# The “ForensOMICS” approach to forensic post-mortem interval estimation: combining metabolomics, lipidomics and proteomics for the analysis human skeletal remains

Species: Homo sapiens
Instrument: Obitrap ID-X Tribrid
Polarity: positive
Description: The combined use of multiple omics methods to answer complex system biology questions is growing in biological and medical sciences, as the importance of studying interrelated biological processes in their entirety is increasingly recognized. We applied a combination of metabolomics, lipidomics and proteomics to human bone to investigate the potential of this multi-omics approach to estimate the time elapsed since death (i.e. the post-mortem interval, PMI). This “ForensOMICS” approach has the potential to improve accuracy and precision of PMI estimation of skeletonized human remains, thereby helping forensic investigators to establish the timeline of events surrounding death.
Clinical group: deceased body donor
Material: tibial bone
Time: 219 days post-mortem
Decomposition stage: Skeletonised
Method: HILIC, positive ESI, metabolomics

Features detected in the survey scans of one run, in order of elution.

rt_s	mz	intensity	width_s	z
483	592.3570	4.7e4	11	2
483	570.3440	4.6e4	6	2
483	802.0223	4.4e4	10	2
483	532.7014	4.1e4	4	-
483	621.7069	4.0e4	9	-
483	655.9292	4.0e4	12	2
483	374.8085	3.9e4	5	-
483	730.3729	3.7e4	9	-
483	282.8154	3.7e4	9	-
483	537.8661	3.5e4	7	-
483	796.6118	3.4e4	4	-
483	725.4378	3.4e4	11	-
483	548.3310	3.4e4	9	2
483	764.6643	3.3e4	8	-
483	534.6991	3.1e4	5	-
483	686.3468	3.1e4	7	-
484	542.7302	2.0e5	5	-
484	710.6522	4.7e4	5	-
484	780.6379	4.5e4	6	-
485	460.7679	7.4e4	6	-
485	183.0526	5.1e4	7	-
485	848.6255	3.6e4	5	-
485	128.0815	1.0e5	9	-
485	582.3943	3.4e4	12	-
486	409.1833	1.7e5	13	-
486	497.2353	1.3e5	14	-
486	680.4094	7.5e4	11	-
486	426.8216	6.2e4	11	-
486	314.2067	6.1e4	4	-
486	724.4354	5.8e4	12	-
486	780.0103	5.3e4	15	2
486	710.4188	3.7e4	11	-
486	721.9684	3.4e4	14	2
486	837.5679	3.2e4	11	-
486	313.8518	1.3e5	11	-
486	336.8431	4.6e4	9	-
486	270.8546	4.3e4	7	-
486	666.8953	4.1e4	9	-
486	717.3655	3.9e4	13	-
486	761.3913	3.3e4	12	-
486	317.8288	3.2e4	12	-
487	173.4618	6.3e4	11	-
487	320.8691	3.3e4	7	-
488	258.8988	7.6e4	13	-
490	117.1383	1.7e5	56	-
490	242.9249	8.1e4	5	-
490	173.4596	5.6e4	5	-
490	577.8674	3.7e4	4	-
490	290.1162	3.6e4	6	-
490	568.3997	3.6e4	4	-
490	644.4080	3.2e4	6	-
491	136.9939	4.2e4	26	-
491	247.1283	9.6e4	6	-
491	435.2235	8.7e4	4	1
491	131.0812	3.1e4	8	-
492	286.1756	8.7e4	6	-
492	242.1493	3.9e4	11	-
492	621.7693	3.9e4	14	-
492	389.2575	3.6e4	13	-
492	349.1831	3.1e4	3	-
492	549.0612	3.1e4	6	-
492	553.7242	3.2e4	10	-
493	186.1233	4.1e4	8	-
493	119.0892	9.7e4	2	-
494	687.4313	9.3e4	22	-
494	836.5876	4.8e4	8	-
494	788.6085	3.7e4	11	-
494	820.0116	3.6e4	6	-
494	568.7345	3.6e4	11	-
494	841.5223	3.6e4	2	-
494	553.0198	3.6e4	8	-
494	452.3941	3.3e4	4	-
494	673.4955	3.1e4	8	2
495	202.1545	4.9e4	5	-
495	593.0876	3.7e4	5	-
495	622.1039	3.6e4	5	-
495	578.4132	3.4e4	9	-
495	611.0529	5.6e4	3	-
495	306.8925	5.2e4	22	-
495	329.1450	4.1e4	4	-
495	470.8113	3.6e4	8	-
496	464.2995	4.1e4	11	-
496	333.2987	3.3e4	4	-
496	888.1095	3.2e4	3	-
496	423.2750	6.3e4	32	2
497	372.2595	1.0e5	3	-
497	665.9206	7.3e4	17	-
497	521.3351	6.6e4	13	-
497	842.0251	4.7e4	5	-
497	611.3868	4.5e4	5	-
497	508.4567	3.7e4	11	-
497	494.3189	3.5e4	5	-
497	548.3640	3.2e4	6	-
497	179.0632	3.1e4	5	-
498	345.1442	4.8e4	3	-
498	504.3376	4.4e4	13	-
498	118.0972	1.3e5	6	-
498	682.9987	5.0e4	11	-
499	126.0546	2.0e5	7	-
499	813.5722	1.5e5	6	-
499	118.0950	1.2e5	6	-
499	904.6927	1.1e5	7	-
499	858.1001	1.1e5	6	-
499	799.5560	9.6e4	6	-
499	548.7271	9.4e4	6	-
499	592.4189	8.6e4	9	-
499	567.0267	7.8e4	11	-
499	740.4635	7.2e4	7	-
499	626.0621	6.6e4	5	-
499	690.4944	6.5e4	14	-
499	609.3866	6.4e4	11	-
499	478.9746	6.2e4	12	-
499	438.3785	6.2e4	6	-
499	728.5871	5.6e4	12	-
499	155.0811	5.6e4	5	-
499	353.8684	4.1e4	3	-
499	553.0203	3.8e4	7	-
499	539.3825	3.8e4	10	-
499	173.4621	8.6e4	7	-
499	281.9039	8.2e4	12	-
499	521.7717	6.0e4	6	-
500	156.0418	1.9e5	5	-
500	814.0739	1.6e5	10	2
500	748.5371	1.6e5	3	-
500	696.4369	1.5e5	6	-
500	709.4446	1.3e5	6	-
500	621.3924	1.3e5	7	-
500	563.4025	1.2e5	8	-
500	857.5988	1.0e5	6	-
500	572.4317	1.0e5	8	-
500	753.4705	9.4e4	13	-
500	460.3114	8.7e4	9	-
500	493.6500	8.6e4	6	-
500	538.0102	8.6e4	7	-
500	622.1041	8.4e4	2	-
500	816.6394	8.4e4	8	-
500	727.0253	8.1e4	6	-
500	528.4062	6.8e4	7	-
500	533.3395	6.7e4	5	-
500	303.8832	6.1e4	5	-
500	479.3092	6.0e4	6	-
500	841.5205	6.0e4	5	-
500	772.6135	6.0e4	19	-
500	607.4288	5.2e4	19	-
500	170.1248	5.1e4	26	-
500	489.3141	4.9e4	8	-
500	905.6957	4.8e4	10	-
500	771.0498	4.7e4	4	-
500	435.2234	3.9e4	5	-
500	924.1387	3.9e4	5	-
501	777.5433	1.1e5	6	-
501	643.4053	9.9e4	14	-
501	552.3517	9.5e4	6	-
501	731.9598	8.8e4	6	-
501	173.4598	8.7e4	5	-
501	578.0785	6.4e4	6	-
501	682.4967	1.6e5	11	-
501	792.5619	1.0e5	6	-
501	775.4840	8.5e4	6	2
501	599.3793	8.2e4	16	-
501	118.4504	7.3e4	7	-
501	611.3871	6.5e4	3	-
501	553.7252	5.6e4	3	3
501	695.5090	5.0e4	4	-
501	414.3212	4.1e4	4	-
501	297.2418	3.5e4	43	-
501	568.7336	3.4e4	6	-
501	467.3007	3.2e4	8	-
502	186.9806	3.7e4	11	-
503	371.2988	3.3e4	5	-
504	523.3351	5.6e4	8	-
504	524.3737	3.3e4	3	-
504	541.2612	3.2e4	8	-
504	164.9201	3.2e4	7	-
506	132.0764	1.0e5	4	-
506	203.1386	6.7e4	5	-
506	284.2062	7.3e4	13	-
506	229.1541	5.6e4	7	-
506	220.9341	4.1e4	16	-
506	294.9382	3.1e4	5	-
506	298.1854	3.1e4	20	-
507	125.9859	9.1e4	25	-
507	709.9458	6.9e4	5	-
507	223.1073	6.8e4	3	-
507	464.2994	5.3e4	4	-
507	844.0834	4.0e4	19	-
507	708.5104	3.9e4	17	1
507	271.1759	3.4e4	5	-
507	408.3680	3.4e4	4	-
507	577.8676	3.2e4	17	-
507	866.0961	3.2e4	4	-
507	585.4433	3.2e4	5	-
507	464.4303	3.1e4	23	-
509	245.1602	3.6e4	5	-
509	199.1275	3.4e4	3	-
509	286.1392	1.2e5	4	-
509	369.2133	1.0e5	3	-
509	189.1229	1.0e5	4	-
509	288.1184	1.0e5	4	-
509	350.1319	8.3e4	3	-
